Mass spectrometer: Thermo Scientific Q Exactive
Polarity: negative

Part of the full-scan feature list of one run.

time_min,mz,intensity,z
1.05,118.918,1.4e6,-
1.07,160.935,2.4e6,-
1.07,158.939,1.2e6,1
1.07,159.939,7.3e5,-
1.07,99.926,5.3e5,-
1.12,116.929,2.5e6,-
1.13,91.022,9.6e5,-
1.13,698.287,7.3e5,1
1.13,420.297,4.2e5,1
1.14,473.282,4.6e6,1
1.14,149.009,2.9e6,1
1.14,695.312,1.4e6,1
1.14,489.277,1.1e6,1
1.14,388.156,4.4e5,-
1.14,393.278,4.2e5,1
1.15,165.041,1.5e7,1
1.15,365.246,2.0e6,1
1.15,166.040,1.5e6,1
1.15,447.064,1.4e6,1
1.15,695.563,1.1e6,1
1.15,93.001,9.5e5,-
1.15,392.265,9.0e5,1
1.15,429.195,8.3e5,1
1.15,225.062,6.2e5,-
1.16,417.322,2.7e7,1
1.16,313.079,1.0e7,1
1.16,667.532,3.9e6,1
1.16,91.022,1.6e6,-
1.16,389.046,1.1e6,1
1.16,375.275,1.0e6,1
1.16,433.066,4.1e5,1
1.17,389.291,1.4e8,1
1.17,325.184,4.2e6,1
1.17,240.059,2.4e6,-
1.17,339.200,2.0e6,1
1.17,314.078,1.9e6,1
1.17,433.317,1.3e6,1
1.17,389.536,1.0e6,1
1.17,666.536,9.7e5,-
1.18,223.028,8.2e6,-
1.18,265.148,2.1e6,1
1.18,361.260,1.0e6,1
1.18,240.063,1.0e6,-
1.18,431.301,7.9e5,1
1.18,371.066,6.4e5,1
1.18,389.541,4.5e5,2
1.18,403.306,4.1e5,1
1.19,311.169,4.2e6,1
1.19,373.045,2.3e6,1
1.19,473.218,2.2e6,1
1.19,297.047,2.2e6,1
1.19,463.328,1.8e6,1
1.19,434.266,1.1e6,1
1.19,403.270,1.0e6,1
1.19,305.216,9.6e5,1
1.19,359.048,7.6e5,1
1.20,291.200,3.2e6,1
1.20,297.153,1.3e6,1
1.20,374.245,1.2e6,1
1.20,437.240,4.8e5,1
1.21,239.060,1.7e7,-
1.21,277.184,7.1e6,1
1.21,241.056,1.7e6,-
1.21,224.028,1.3e6,-
1.21,365.267,9.9e5,-
1.21,225.025,8.3e5,-
1.21,315.137,8.0e5,1
1.21,121.031,7.5e5,-
1.21,389.042,7.2e5,1
1.21,148.028,6.6e5,-
1.21,361.187,4.8e5,-
1.21,224.032,4.6e5,-
1.22,283.264,4.5e7,1
1.22,411.068,2.3e7,1
1.22,303.233,1.3e7,1
1.22,281.249,7.0e6,1
1.22,327.233,5.4e6,1
1.22,613.541,3.6e6,1
1.22,585.510,3.2e6,1
1.22,329.249,2.5e6,1
1.22,474.063,1.9e6,1
1.22,299.026,1.7e6,-
1.22,331.264,1.3e6,1
1.22,493.071,1.1e6,1
1.22,337.236,9.8e5,-
1.22,305.248,8.5e5,-
1.22,307.264,7.5e5,-
1.22,641.572,5.7e5,-
1.22,269.249,5.7e5,-
1.22,220.073,5.1e5,-
1.23,255.233,3.9e7,1
1.23,279.233,8.4e6,1
1.23,301.217,4.6e6,1
1.23,360.200,7.4e5,-
1.23,225.008,5.6e5,-
1.23,253.217,5.1e5,-
1.23,315.254,4.1e5,-
1.23,322.185,4.8e6,1
1.23,235.170,3.9e6,1
1.23,282.153,3.4e6,1
1.23,297.243,1.7e6,1
1.23,293.176,1.3e6,1
1.23,320.169,1.1e6,-
1.23,273.186,1.0e6,1
1.23,233.155,9.8e5,1
1.23,269.212,8.3e5,1
1.23,554.346,7.1e5,1
1.23,299.259,6.9e5,-
1.23,271.228,6.2e5,-
1.23,582.377,5.5e5,1
1.23,602.346,5.4e5,-
1.23,451.214,4.7e5,1
1.24,172.991,2.3e6,1
1.24,242.122,2.0e6,1
1.24,259.119,1.1e6,1
1.24,195.139,9.0e5,1
1.24,244.138,8.0e5,-
1.24,140.964,7.9e5,-
1.24,242.176,6.6e5,-
1.24,202.091,5.7e5,-
1.24,280.138,5.4e5,-
1.24,273.134,4.7e5,-
1.24,233.103,4.5e5,-
1.24,291.145,4.2e5,-
1.24,269.139,4.0e5,-
1.25,277.129,5.9e5,-
1.25,187.097,5.5e5,-
1.25,217.108,4.2e5,-
1.26,125.899,1.0e6,-
1.26,215.092,6.3e5,-
1.26,231.087,4.0e5,-
1.27,83.025,6.8e6,1
1.27,145.051,1.3e6,1
1.27,159.066,7.7e5,-
1.27,180.923,5.3e5,-
1.27,177.077,5.2e5,-
1.27,128.035,4.5e5,-
1.27,148.906,4.3e5,-
1.27,137.024,4.2e5,-
1.28,142.020,3.4e6,-
1.28,125.900,1.5e6,-
1.28,127.897,6.2e5,-
1.28,165.019,4.9e5,-
1.29,123.902,3.9e6,-
1.29,75.008,3.3e6,-
1.30,217.003,7.5e6,1
1.30,223.020,2.2e6,-
1.30,201.025,2.0e6,1
1.30,105.989,1.7e6,-
1.30,248.023,1.6e6,1
1.30,234.976,8.7e5,1
1.30,299.006,6.2e5,-
1.30,157.872,4.7e5,-
1.30,98.025,4.5e5,-
1.31,141.017,7.4e7,-
1.31,155.874,1.4e6,-
1.31,217.976,1.4e6,-
1.31,87.009,1.3e6,-
1.31,103.040,8.6e5,-
1.31,143.021,6.3e5,-
1.31,147.946,5.8e5,-
1.31,305.023,4.8e5,-
1.33,119.035,3.8e6,-
1.33,146.908,1.3e6,-
1.33,138.020,1.2e6,1
1.33,146.966,1.1e6,-
1.33,100.946,9.7e5,-
1.33,99.926,7.7e5,-
1.33,148.906,6.0e5,-
1.33,92.975,5.4e5,-
1.33,78.919,4.8e5,-
1.33,82.954,4.5e5,-
1.34,98.949,2.9e6,-
1.34,248.997,4.6e5,-
1.35,143.915,6.2e5,-
1.35,80.917,5.6e5,-
1.40,132.868,3.0e6,-
1.40,136.863,7.9e5,-
1.40,140.964,7.1e5,-
1.41,134.865,1.5e6,-
1.42,199.805,1.9e7,1
1.42,140.963,6.7e5,-
1.43,197.808,3.9e7,-
1.43,195.811,3.2e7,-
1.43,153.869,4.4e6,-
1.43,155.866,2.7e6,-
1.43,174.839,2.1e6,-
1.43,172.842,2.0e6,-
1.43,193.816,2.0e6,-
1.43,198.808,8.9e5,-
1.43,134.866,8.7e5,-
1.43,167.837,8.2e5,-
1.43,196.811,6.6e5,-
1.43,169.834,6.5e5,-
1.43,176.836,6.1e5,-
1.43,157.863,5.0e5,-
1.44,96.970,3.7e6,1
1.44,209.949,3.0e6,1
1.44,154.869,5.0e5,-
1.46,182.930,3.7e6,1
1.46,134.895,1.3e7,-
1.46,160.842,7.4e6,1
1.46,136.892,3.9e6,-
1.46,164.836,2.2e6,-
1.46,155.911,2.0e6,1
1.46,135.895,1.5e6,1
1.46,132.900,7.5e5,-
1.46,167.837,6.9e5,-
1.46,141.071,4.9e5,-
1.46,158.847,4.8e5,-
1.47,164.839,1.3e6,-
1.47,166.835,5.5e5,-
1.47,164.838,4.5e5,-
1.47,128.999,4.1e5,-
1.55,365.246,5.5e5,1
1.59,118.970,5.3e5,-
1.60,116.973,1.6e6,-
1.84,257.819,7.0e5,-
1.84,255.822,6.8e5,-
1.87,86.000,2.3e6,1
1.90,283.264,1.3e6,1
1.91,293.176,9.3e5,1
1.91,554.346,6.8e5,1
1.92,83.025,3.0e6,1
1.92,248.998,3.0e6,1
1.92,136.892,8.8e5,-
1.92,514.284,8.6e5,1
1.92,332.059,5.6e5,1
1.92,530.302,4.7e5,1
1.93,134.895,2.7e6,-
1.93,96.970,1.1e6,-
1.93,98.967,4.6e5,-
2.00,155.002,7.6e5,1
2.00,217.003,6.2e5,1
2.01,123.902,9.3e5,-
2.43,72.943,1.8e6,-
2.44,70.946,2.0e6,-
2.44,140.976,2.0e6,-
2.44,142.973,2.0e6,-
2.44,195.976,1.7e6,-
2.44,193.979,1.3e6,-
2.44,87.973,8.5e5,-
2.44,197.973,8.1e5,-
2.44,144.970,6.6e5,-
2.44,89.970,6.2e5,-
2.53,92.928,2.0e6,-
2.53,94.925,1.4e6,-
2.55,100.023,4.7e5,-
2.56,124.991,1.0e6,1
2.57,116.973,1.7e6,1
2.58,132.013,1.0e6,1
2.59,155.911,7.8e5,1
2.59,162.842,4.6e5,-
2.59,164.839,4.4e5,-
2.60,168.066,6.3e5,-
2.61,226.996,2.5e6,1
2.61,96.970,2.5e6,1
2.61,182.930,1.3e6,1
2.61,209.949,1.1e6,1
2.61,244.100,4.8e5,-
2.62,134.895,4.7e6,-
2.62,160.842,3.7e6,1
2.62,142.998,3.0e6,1
2.62,208.986,2.1e6,1
2.62,136.892,1.5e6,-
2.62,164.836,1.1e6,-
2.62,254.080,1.0e6,1
2.62,226.012,7.9e5,1
2.62,155.866,7.5e5,-
2.62,135.895,5.3e5,1
2.62,173.009,4.9e5,1
2.63,153.869,1.1e6,-
2.63,125.899,5.6e5,-
2.64,83.025,4.7e6,1
2.64,115.040,1.2e6,-
2.65,197.808,1.0e7,-
2.65,195.811,8.5e6,-
2.65,199.805,4.9e6,1
2.65,193.815,5.2e5,-
2.73,129.056,7.0e5,-
2.80,126.905,4.2e5,-
2.81,103.040,1.2e6,1
2.82,89.024,6.8e6,1
2.82,125.900,1.6e6,-
2.83,189.040,5.3e5,1
2.84,155.874,4.3e5,-
2.86,134.865,3.3e6,-
2.86,136.863,8.2e5,-
2.86,127.897,5.0e5,-
2.87,132.868,3.2e6,-
2.88,105.017,1.0e6,-
2.89,156.991,6.5e5,-
2.90,217.003,9.8e5,-
2.91,141.017,2.5e7,1
2.91,218.103,1.0e7,1
2.91,136.863,8.4e5,-
2.91,104.021,5.0e5,-
2.93,126.905,5.3e5,-
2.94,254.981,4.4e6,1
2.94,146.966,1.0e6,-
2.94,281.099,9.2e5,1
2.95,164.072,1.2e7,1
2.96,203.083,2.1e6,1
3.00,112.986,1.5e6,1
3.02,160.061,6.6e5,1
3.04,125.900,1.0e6,-
3.04,130.051,8.5e5,1
3.04,134.866,4.1e5,-
3.06,79.957,7.8e5,-
3.06,146.046,5.3e5,-
3.07,237.091,1.7e7,1
3.07,128.035,8.7e6,1
3.07,165.019,5.6e6,1
3.07,121.030,4.3e6,1
3.07,187.072,1.3e6,1
3.07,337.044,1.1e6,1
3.07,125.011,9.4e5,-
3.07,362.106,6.0e5,-
3.07,187.097,5.4e5,1
3.07,135.030,4.4e5,-
3.08,124.007,4.5e7,1
3.08,129.019,2.0e6,1
3.08,159.030,1.3e6,1
3.08,305.045,5.5e5,1
3.08,249.022,4.9e5,-
3.08,173.082,4.9e5,-
3.08,85.029,4.3e5,-
3.08,187.061,4.1e5,-
3.08,105.019,4.0e5,-
3.09,224.023,6.2e6,1
3.09,152.986,1.6e6,1
3.09,159.066,7.7e5,1
3.09,205.072,7.1e5,1
3.11,145.014,2.3e7,1
3.11,101.024,4.8e6,1
3.11,119.976,1.9e6,1
3.11,253.086,6.3e5,1
3.13,134.895,5.6e5,-
3.14,130.134,4.7e5,-
3.15,115.004,4.9e6,1
3.16,94.981,9.5e5,-
3.16,130.040,6.7e5,-
3.16,71.013,4.8e5,-
3.17,117.019,1.1e6,1
3.19,161.045,1.3e6,1
3.19,130.040,7.1e5,1
3.19,145.051,6.4e5,-
3.20,245.043,7.6e5,-
3.22,130.087,5.3e7,1
3.22,283.264,8.8e5,-
3.24,126.905,7.8e5,-
3.24,130.040,6.2e5,-
3.25,155.002,2.3e6,-
3.25,311.169,5.0e5,1
3.28,212.090,5.8e5,1
3.28,148.044,1.1e6,-
3.28,130.135,6.8e5,-
3.29,130.040,7.1e5,-
3.32,131.035,7.0e5,1
3.33,255.233,1.4e6,-
3.36,128.072,4.8e5,-
3.40,148.044,1.6e6,-
3.42,130.135,5.8e5,-
3.44,130.135,6.3e5,-
3.47,148.044,1.9e6,-
3.48,73.029,5.8e5,-
3.50,160.935,5.7e5,-
3.52,130.135,5.0e5,-
3.55,182.988,8.6e5,-
3.55,116.929,5.1e5,-
3.65,146.966,4.9e5,-
3.80,123.963,6.0e5,-
3.84,124.051,4.7e5,-
3.85,79.957,9.6e5,-
3.87,124.007,5.3e7,1
3.87,249.022,8.5e5,1
3.87,206.010,5.3e5,-
3.88,271.004,9.0e5,-
3.88,125.007,4.3e5,-
3.89,180.067,3.6e6,1
3.90,124.052,6.1e5,-
3.92,123.964,5.5e5,-
3.94,122.976,5.8e5,-
3.94,124.052,5.8e5,-
3.97,124.052,4.5e5,-
4.04,121.031,1.2e6,-
4.17,126.905,5.0e5,-
4.34,225.015,5.7e5,-
4.43,117.075,1.7e6,1
4.43,104.021,8.1e5,-
4.43,79.957,7.5e5,-
4.43,119.017,7.2e5,1
4.43,123.963,5.0e5,-
4.43,165.038,4.6e5,-
4.43,179.038,4.4e5,1
4.43,116.072,3.1e7,1
4.43,119.976,4.1e6,-
4.43,105.017,1.7e6,-
4.43,208.985,4.8e5,-
4.44,126.905,6.2e5,-
